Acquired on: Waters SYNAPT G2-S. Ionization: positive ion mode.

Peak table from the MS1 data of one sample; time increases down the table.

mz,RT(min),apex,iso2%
146.081,1.40,1.1e3,-
158.117,1.40,9.5e2,-
514.531,1.40,7.7e2,-
191.120,1.40,7.1e2,-
458.470,1.40,6.9e2,-
423.086,1.40,6.4e2,-
219.137,1.40,6.2e2,-
119.086,1.40,5.6e2,-
145.101,1.40,5.5e2,-
391.117,1.40,4.9e2,-
163.123,1.41,2.1e3,-
198.131,1.41,1.4e3,-
308.103,1.41,1.4e3,-
284.330,1.41,1.3e3,-
131.086,1.41,8.7e2,-
271.171,1.41,5.3e2,-
114.091,1.43,2.2e3,-
244.117,1.43,1.4e3,-
278.044,1.43,8.7e2,-
194.154,1.43,7.8e2,-
211.144,1.43,7.1e2,-
147.044,1.43,6.3e2,-
411.084,1.43,5.6e2,-
209.096,1.43,5.5e2,-
334.337,1.43,5.4e2,-
486.500,1.43,4.9e2,-
285.074,1.43,4.6e2,-
253.141,1.43,4.4e2,-
361.365,1.45,1.8e3,-
489.100,1.45,1.1e3,-
208.062,1.45,6.3e2,-
191.124,1.45,6.2e2,-
239.107,1.45,5.7e2,-
186.148,1.45,5.7e2,-
524.368,1.45,5.7e2,-
255.101,1.45,5.1e2,-
255.063,1.45,4.8e2,-
132.102,1.47,2.2e3,-
520.337,1.47,1.5e3,-
522.350,1.47,6.2e2,-
